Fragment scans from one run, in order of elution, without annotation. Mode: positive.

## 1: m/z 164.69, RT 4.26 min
Product m/z | 102.67 | 104.62 | 105.81 | 117.63 | 119.93 | 130.97 | 131.63 | 132.64 | 133.44 | 136.28 | 149.42 | 150.48 | 162.55 | 164.63
Rel. Int. | 11 | 10 | 9 | 4 | 3 | 8 | 35 | 100 | 31 | 8 | 32 | 95 | 6 | 22

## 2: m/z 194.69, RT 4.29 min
Product m/z | 112.85 | 123.58 | 132.72 | 134.44 | 148.63 | 150.38 | 161.61 | 162.65 | 166.93 | 176.88 | 179.49 | 180.53 | 194.36 | 194.96
Rel. Int. | 5 | 9 | 11 | 4 | 18 | 5 | 71 | 54 | 5 | 25 | 100 | 8 | 4 | 4

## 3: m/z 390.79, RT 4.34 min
Product m/z | 112.55 | 148.85 | 166.62 | 259.84 | 260.52 | 277.89 | 278.66
Rel. Int. | 5 | 100 | 48 | 11 | 9 | 5 | 65

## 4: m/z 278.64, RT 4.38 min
Product m/z | 148.76 | 152.71 | 165.37 | 166.69 | 180.61 | 202.71 | 203.84 | 204.54 | 222.80 | 233.84 | 236.72 | 242.84 | 245.71 | 246.67 | 250.40 | 254.80 | 259.88 | 260.84 | 263.38 | 264.30
Rel. Int. | 70 | 21 | 17 | 78 | 12 | 14 | 6 | 100 | 4 | 15 | 6 | 7 | 19 | 7 | 14 | 6 | 8 | 39 | 8 | 25

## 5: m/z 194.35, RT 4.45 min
Product m/z | 153.46 | 161.05 | 161.67 | 176.67 | 179.46
Rel. Int. | 5 | 4 | 100 | 10 | 75

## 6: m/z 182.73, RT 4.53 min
Product m/z | 126.59 | 154.64 | 182.73
Rel. Int. | 12 | 100 | 11

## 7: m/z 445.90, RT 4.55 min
Product m/z | 383.71 | 429.67 | 436.76 | 438.01
Rel. Int. | 15 | 100 | 12 | 5

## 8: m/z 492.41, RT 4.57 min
Product m/z | 266.53 | 267.62 | 268.85 | 311.54 | 379.58 | 380.49 | 404.14 | 411.16 | 430.56 | 461.13
Rel. Int. | 12 | 41 | 55 | 11 | 29 | 100 | 17 | 10 | 12 | 20

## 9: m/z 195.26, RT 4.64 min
Product m/z | 120.90 | 132.49 | 148.76 | 161.25 | 162.53 | 166.82 | 176.94 | 178.57 | 180.12
Rel. Int. | 6 | 3 | 13 | 20 | 100 | 10 | 7 | 3 | 38

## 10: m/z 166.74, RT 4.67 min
Product m/z | 104.75 | 119.46 | 120.75 | 124.20 | 134.64 | 135.55 | 148.63 | 152.53 | 166.90
Rel. Int. | 38 | 6 | 4 | 5 | 100 | 5 | 54 | 89 | 18

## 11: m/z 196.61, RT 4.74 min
Product m/z | 163.63 | 164.51 | 168.49 | 178.70 | 180.71 | 181.48 | 182.49 | 196.82
Rel. Int. | 100 | 10 | 3 | 5 | 14 | 56 | 9 | 11

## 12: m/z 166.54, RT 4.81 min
Product m/z | 104.73 | 105.59 | 119.76 | 131.56 | 133.76 | 134.67 | 138.76 | 148.09 | 148.87 | 151.06 | 152.42 | 166.66
Rel. Int. | 64 | 7 | 23 | 6 | 19 | 59 | 48 | 50 | 74 | 4 | 100 | 26

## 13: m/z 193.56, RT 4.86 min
Product m/z | 56.50 | 79.88 | 116.27 | 130.60 | 146.64 | 148.42 | 149.55 | 160.76 | 161.70 | 164.46 | 175.20 | 176.50 | 178.58 | 179.47 | 193.66
Rel. Int. | 6 | 8 | 15 | 13 | 19 | 12 | 5 | 39 | 37 | 4 | 7 | 4 | 25 | 100 | 9

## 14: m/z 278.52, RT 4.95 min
Product m/z | 148.84 | 166.64 | 201.52 | 202.73 | 204.44 | 216.73 | 232.73 | 234.38 | 241.68 | 250.75 | 251.43 | 255.44 | 256.80 | 260.39 | 263.45 | 264.43 | 278.79
Rel. Int. | 41 | 24 | 6 | 24 | 100 | 22 | 4 | 8 | 5 | 39 | 10 | 22 | 8 | 9 | 36 | 13 | 12

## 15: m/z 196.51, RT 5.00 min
Product m/z | 82.88 | 163.60 | 168.64 | 178.59 | 180.68 | 181.35 | 182.50 | 196.69
Rel. Int. | 4 | 100 | 4 | 10 | 7 | 33 | 4 | 14

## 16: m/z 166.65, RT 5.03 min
Product m/z | 83.65 | 104.62 | 119.82 | 121.74 | 122.62 | 132.84 | 134.63 | 136.89 | 147.17 | 148.68 | 151.73 | 152.53 | 164.08 | 166.52
Rel. Int. | 6 | 9 | 47 | 4 | 5 | 8 | 42 | 8 | 4 | 17 | 21 | 100 | 10 | 12

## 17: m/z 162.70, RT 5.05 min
Product m/z | 88.80 | 100.66 | 104.82 | 106.80 | 117.71 | 118.66 | 129.66 | 130.34 | 131.06 | 131.73 | 144.68 | 148.42 | 162.75
Rel. Int. | 22 | 4 | 28 | 32 | 8 | 54 | 17 | 18 | 14 | 4 | 42 | 29 | 100

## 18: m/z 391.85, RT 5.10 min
Product m/z | 112.63 | 148.90 | 149.95 | 166.02 | 166.65 | 260.23 | 278.65 | 279.63
Rel. Int. | 5 | 100 | 6 | 6 | 48 | 33 | 85 | 4

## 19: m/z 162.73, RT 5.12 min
Product m/z | 86.77 | 89.43 | 100.27 | 104.76 | 106.06 | 106.76 | 116.48 | 118.43 | 129.12 | 130.67 | 134.67 | 138.61 | 144.49 | 148.69 | 160.96 | 162.75
Rel. Int. | 13 | 6 | 18 | 41 | 18 | 8 | 10 | 43 | 23 | 67 | 3 | 5 | 56 | 38 | 6 | 100

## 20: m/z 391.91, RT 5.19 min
Product m/z | 148.89 | 166.64 | 260.34 | 278.62 | 279.56
Rel. Int. | 100 | 47 | 43 | 91 | 5

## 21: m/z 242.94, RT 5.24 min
Product m/z | 98.80 | 135.00 | 154.63 | 158.32 | 162.51 | 163.56 | 164.55 | 188.89 | 196.39 | 200.47 | 202.25 | 205.40 | 210.32 | 214.34 | 215.87 | 223.89 | 224.66 | 227.73 | 228.65 | 230.49 | 242.93
Rel. Int. | 8 | 10 | 18 | 30 | 15 | 9 | 18 | 12 | 45 | 14 | 12 | 5 | 10 | 11 | 4 | 7 | 85 | 10 | 5 | 8 | 100

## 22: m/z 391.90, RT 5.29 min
Product m/z | 112.59 | 148.89 | 149.94 | 166.63 | 260.32 | 278.61 | 279.68
Rel. Int. | 5 | 92 | 3 | 41 | 38 | 100 | 7

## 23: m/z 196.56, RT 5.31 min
Product m/z | 66.42 | 160.68 | 163.57 | 164.70 | 165.77 | 177.62 | 178.64 | 181.39 | 194.26 | 196.95
Rel. Int. | 4 | 11 | 100 | 15 | 3 | 4 | 8 | 33 | 4 | 4

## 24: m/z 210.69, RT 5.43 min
Product m/z | 100.64 | 104.99 | 111.94 | 148.86 | 150.67 | 160.72 | 164.52 | 165.75 | 168.97 | 175.00 | 178.59 | 192.53 | 196.62 | 210.30
Rel. Int. | 11 | 8 | 8 | 92 | 6 | 17 | 42 | 7 | 10 | 23 | 10 | 100 | 25 | 61

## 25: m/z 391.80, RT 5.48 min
Product m/z | 112.55 | 148.89 | 149.85 | 166.06 | 166.68 | 259.04 | 259.72 | 260.40 | 278.61
Rel. Int. | 6 | 100 | 4 | 9 | 40 | 4 | 7 | 35 | 92

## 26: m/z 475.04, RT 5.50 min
Product m/z | 262.25 | 268.26 | 280.57 | 333.88 | 334.51 | 341.49 | 348.50 | 350.37 | 352.25 | 362.58 | 366.09 | 368.19 | 379.46 | 380.40 | 382.74 | 474.78
Rel. Int. | 25 | 5 | 3 | 7 | 11 | 4 | 16 | 4 | 21 | 25 | 25 | 9 | 11 | 5 | 17 | 100

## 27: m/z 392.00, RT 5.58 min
Product m/z | 112.42 | 148.87 | 149.94 | 166.66 | 259.42 | 260.40 | 277.97 | 278.67 | 279.68
Rel. Int. | 4 | 93 | 5 | 42 | 6 | 41 | 7 | 100 | 11

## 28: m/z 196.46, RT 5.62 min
Product m/z | 136.71 | 163.60 | 168.58 | 180.68 | 181.39 | 184.82
Rel. Int. | 4 | 100 | 4 | 10 | 26 | 4

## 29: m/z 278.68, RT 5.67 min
Product m/z | 112.44 | 148.76 | 166.35 | 189.85 | 204.34 | 205.15 | 224.69 | 233.59 | 248.31 | 263.56 | 266.49 | 267.22 | 268.09 | 269.46 | 278.73
Rel. Int. | 13 | 54 | 10 | 6 | 100 | 6 | 18 | 6 | 6 | 13 | 22 | 20 | 11 | 28 | 8

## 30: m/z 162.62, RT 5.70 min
Product m/z | 58.49 | 88.19 | 89.55 | 99.98 | 100.73 | 106.67 | 118.66 | 129.78 | 130.73 | 131.79 | 134.87 | 142.97 | 143.58 | 144.57 | 146.35 | 147.18 | 148.51 | 162.82
Rel. Int. | 3 | 4 | 10 | 4 | 3 | 26 | 21 | 9 | 44 | 8 | 12 | 10 | 7 | 30 | 3 | 7 | 27 | 100

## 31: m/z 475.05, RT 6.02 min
Product m/z | 238.76 | 332.78 | 334.44 | 351.99 | 354.47 | 366.58 | 375.52 | 379.95 | 386.69 | 398.24 | 400.44 | 401.63 | 421.85 | 474.93
Rel. Int. | 16 | 30 | 95 | 100 | 55 | 41 | 17 | 58 | 5 | 45 | 13 | 11 | 15 | 59

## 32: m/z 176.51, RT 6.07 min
Product m/z | 60.58 | 87.84 | 88.64 | 132.75 | 140.14 | 144.66 | 148.52 | 158.75 | 160.57 | 161.43 | 176.44
Rel. Int. | 22 | 15 | 100 | 8 | 11 | 6 | 10 | 31 | 14 | 5 | 5

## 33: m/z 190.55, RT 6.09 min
Product m/z | 98.75 | 100.61 | 114.37 | 125.32 | 131.62 | 143.62 | 146.87 | 154.25 | 155.19 | 158.11 | 158.82 | 161.60 | 162.35 | 168.22 | 172.09 | 172.71 | 174.41 | 175.63 | 176.50 | 177.20 | 178.59 | 190.79
Rel. Int. | 32 | 19 | 12 | 9 | 32 | 16 | 8 | 80 | 8 | 15 | 17 | 34 | 47 | 23 | 28 | 100 | 8 | 68 | 55 | 4 | 10 | 4

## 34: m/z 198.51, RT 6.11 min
Product m/z | 70.29 | 84.53 | 85.79 | 125.76 | 138.66 | 141.68 | 152.09 | 159.69 | 161.56 | 162.36 | 165.80 | 166.54 | 169.71 | 170.66 | 178.33 | 179.94 | 181.09 | 188.49 | 198.63
Rel. Int. | 19 | 13 | 9 | 54 | 52 | 5 | 8 | 40 | 26 | 100 | 17 | 18 | 27 | 39 | 18 | 62 | 31 | 47 | 35

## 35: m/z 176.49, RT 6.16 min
Product m/z | 54.44 | 60.67 | 87.98 | 88.64 | 130.84 | 132.59 | 158.58 | 160.43 | 166.15
Rel. Int. | 5 | 10 | 19 | 100 | 9 | 6 | 6 | 10 | 6

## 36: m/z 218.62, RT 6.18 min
Product m/z | 111.59 | 130.77 | 172.94 | 174.58 | 177.10 | 178.59 | 181.45 | 182.33 | 183.16 | 186.87 | 190.26 | 199.50 | 200.54 | 201.61 | 204.31 | 218.93
Rel. Int. | 7 | 11 | 26 | 50 | 15 | 11 | 15 | 71 | 44 | 3 | 82 | 41 | 100 | 6 | 39 | 41

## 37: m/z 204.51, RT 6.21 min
Product m/z | 83.59 | 84.65 | 98.82 | 127.59 | 143.99 | 156.71 | 160.95 | 167.83 | 168.48 | 172.70 | 178.29 | 185.95 | 186.79 | 189.56 | 190.50 | 204.68
Rel. Int. | 5 | 4 | 5 | 7 | 6 | 13 | 4 | 14 | 61 | 38 | 4 | 5 | 12 | 12 | 100 | 15

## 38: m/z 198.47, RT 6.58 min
Product m/z | 68.59 | 110.71 | 116.92 | 118.49 | 136.83 | 138.59 | 153.64 | 160.13 | 162.21 | 165.93 | 168.35 | 169.34 | 170.91 | 176.89 | 179.38 | 180.75 | 182.66 | 189.41 | 196.60
Rel. Int. | 7 | 17 | 7 | 15 | 4 | 29 | 25 | 12 | 100 | 3 | 18 | 25 | 24 | 9 | 13 | 17 | 9 | 5 | 7

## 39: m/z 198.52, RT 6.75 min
Product m/z | 110.58 | 116.60 | 126.29 | 134.86 | 138.04 | 138.72 | 152.71 | 153.55 | 155.01 | 156.54 | 162.55 | 165.85 | 169.23 | 170.43 | 171.78 | 179.79 | 180.59 | 198.13 | 198.77
Rel. Int. | 8 | 15 | 7 | 6 | 11 | 50 | 8 | 18 | 5 | 5 | 100 | 27 | 17 | 11 | 26 | 15 | 29 | 22 | 61

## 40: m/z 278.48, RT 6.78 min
Product m/z | 134.48 | 148.24 | 148.90 | 152.57 | 166.23 | 187.12 | 188.59 | 189.69 | 190.62 | 192.77 | 204.43 | 205.52 | 206.51 | 207.47 | 208.41 | 221.47 | 222.69 | 224.89 | 232.68 | 237.74 | 269.29 | 278.59
Rel. Int. | 9 | 7 | 25 | 10 | 5 | 8 | 31 | 35 | 57 | 15 | 30 | 11 | 30 | 69 | 100 | 33 | 46 | 19 | 24 | 4 | 9 | 9

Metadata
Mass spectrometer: LCQ Advantage
Sample: run type: medium control; treatment: untreated
Study: Biofilm inhibitor taurolithocholic acid alters colony morphology, specialized metabolism, and virulence of Pseudomonas aeruginosa
Accession: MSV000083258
